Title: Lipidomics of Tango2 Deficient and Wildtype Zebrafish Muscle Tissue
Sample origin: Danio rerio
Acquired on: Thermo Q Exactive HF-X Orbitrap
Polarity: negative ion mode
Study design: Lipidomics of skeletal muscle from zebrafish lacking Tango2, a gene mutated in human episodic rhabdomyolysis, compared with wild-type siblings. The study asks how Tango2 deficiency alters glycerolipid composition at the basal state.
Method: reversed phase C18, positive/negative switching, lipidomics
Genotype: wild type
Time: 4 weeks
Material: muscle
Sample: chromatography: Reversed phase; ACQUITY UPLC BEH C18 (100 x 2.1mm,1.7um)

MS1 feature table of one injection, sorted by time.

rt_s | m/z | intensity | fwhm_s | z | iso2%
800 | 946.704 | 3.5e5 | 9 | - | -
801 | 874.694 | 4.2e6 | 7 | 1 | 47
801 | 1543.965 | 3.1e6 | 12 | 1 | -
801 | 862.593 | 1.4e6 | 9 | - | -
801 | 985.753 | 1.3e6 | 5 | 1 | -
801 | 1011.768 | 1.2e6 | 8 | - | -
801 | 591.610 | 1.0e6 | 27 | - | -
801 | 974.738 | 8.3e5 | 7 | - | -
801 | 928.759 | 6.8e5 | 7 | - | -
801 | 1026.795 | 6.7e5 | 8 | - | -
801 | 1405.923 | 6.2e5 | 15 | 1 | -
801 | 982.746 | 5.0e5 | 9 | - | -
801 | 740.525 | 4.7e5 | 25 | - | -
801 | 1454.924 | 3.1e5 | 8 | - | -
802 | 868.727 | 6.6e6 | 11 | 1 | 12
802 | 904.705 | 4.1e6 | 7 | 1 | 28
802 | 870.697 | 3.9e6 | 9 | 1 | 16
802 | 914.736 | 1.7e6 | 12 | 1 | -
802 | 1014.790 | 1.7e6 | 15 | 1 | -
802 | 844.685 | 1.3e6 | 12 | - | -
802 | 1455.937 | 1.1e6 | 15 | 1 | -
802 | 688.663 | 9.4e5 | 11 | - | -
802 | 947.707 | 8.9e5 | 9 | - | -
802 | 920.691 | 8.8e5 | 7 | 1 | 46
802 | 1525.980 | 5.5e5 | 11 | - | -
802 | 998.706 | 5.4e5 | 5 | - | -
802 | 488.187 | 3.5e5 | 20 | - | -
804 | 901.742 | 2.8e6 | 11 | 1 | -
804 | 841.720 | 2.4e6 | 12 | 1 | -
804 | 1431.936 | 2.1e6 | 12 | 1 | -
804 | 734.669 | 1.2e6 | 12 | - | -
804 | 988.778 | 1.1e6 | 13 | 1 | -
804 | 1482.960 | 9.8e5 | 16 | - | -
804 | 924.753 | 7.7e5 | 8 | 1 | -
804 | 759.482 | 7.4e5 | 21 | - | -
804 | 221.842 | 4.7e5 | 57 | - | -
804 | 702.516 | 3.9e5 | 20 | - | -
804 | 823.061 | 3.0e5 | 13 | - | -
805 | 1545.978 | 1.9e6 | 15 | - | -
805 | 1457.952 | 1.7e6 | 32 | 1 | -
805 | 577.594 | 1.3e6 | 17 | - | -
805 | 1056.805 | 1.2e6 | 5 | 1 | -
805 | 878.747 | 8.6e5 | 5 | - | -
805 | 871.850 | 5.5e5 | 13 | - | -
805 | 676.664 | 5.3e5 | 8 | - | -
805 | 563.579 | 5.0e5 | 24 | - | -
805 | 1075.077 | 3.9e5 | 19 | - | -
805 | 720.690 | 3.6e5 | 8 | - | -
806 | 680.658 | 2.5e6 | 7 | 1 | -
806 | 698.624 | 8.7e5 | 11 | 1 | -
806 | 857.731 | 8.0e5 | 5 | - | -
806 | 257.819 | 7.2e5 | 28 | - | -
806 | 255.822 | 5.6e5 | 15 | - | -
806 | 720.469 | 5.4e5 | 19 | - | -
806 | 1568.970 | 4.5e5 | 20 | 1 | -
806 | 721.692 | 4.4e5 | 5 | - | -
806 | 725.644 | 4.2e5 | 32 | - | -
808 | 708.653 | 5.5e6 | 12 | 1 | -
808 | 697.657 | 2.8e6 | 7 | 1 | -
808 | 938.762 | 2.6e6 | 8 | 1 | -
808 | 1393.920 | 1.3e6 | 13 | 1 | -
808 | 1481.958 | 1.2e6 | 12 | - | -
808 | 218.850 | 8.0e5 | 31 | - | -
808 | 301.693 | 5.1e5 | 8 | - | -
808 | 699.499 | 4.5e5 | 40 | - | -
808 | 843.724 | 4.2e5 | 9 | - | -
808 | 868.682 | 3.8e5 | 5 | - | -
808 | 831.599 | 3.2e5 | 12 | - | -
808 | 766.696 | 3.1e5 | 9 | - | -
809 | 650.647 | 3.7e6 | 7 | 1 | -
809 | 694.674 | 1.9e6 | 11 | 1 | -
809 | 724.684 | 1.9e6 | 7 | 1 | -
809 | 887.684 | 1.9e6 | 5 | - | -
809 | 852.733 | 1.8e6 | 11 | 1 | -
809 | 964.779 | 1.4e6 | 9 | 1 | -
809 | 900.753 | 1.0e6 | 8 | - | -
809 | 740.679 | 1.0e6 | 11 | 1 | -
809 | 899.740 | 9.8e5 | 11 | - | -
809 | 930.763 | 8.3e5 | 5 | - | -
809 | 735.673 | 4.6e5 | 12 | - | -
809 | 1506.957 | 3.8e5 | 7 | 1 | -
811 | 863.695 | 1.7e6 | 7 | 1 | -
811 | 812.656 | 7.4e5 | 8 | - | -
811 | 759.982 | 7.4e5 | 11 | - | -
811 | 578.597 | 6.1e5 | 29 | - | -
811 | 864.539 | 5.0e5 | 9 | - | -
811 | 1484.909 | 5.0e5 | 5 | - | -
811 | 909.551 | 4.0e5 | 31 | - | -
811 | 1545.877 | 3.8e5 | 11 | - | -
812 | 722.473 | 6.1e6 | 9 | 2 | -
812 | 910.730 | 5.4e6 | 7 | 1 | 20
812 | 831.819 | 1.7e6 | 8 | 1 | -
812 | 1452.965 | 1.7e6 | 16 | - | -
812 | 734.473 | 1.2e6 | 21 | 2 | -
812 | 842.667 | 1.2e6 | 9 | 1 | -
812 | 987.742 | 9.3e5 | 7 | - | -
812 | 960.720 | 8.9e5 | 5 | - | -
812 | 709.464 | 8.2e5 | 15 | 2 | -
812 | 390.871 | 4.3e5 | 69 | - | -
812 | 1566.966 | 4.0e5 | 23 | - | -
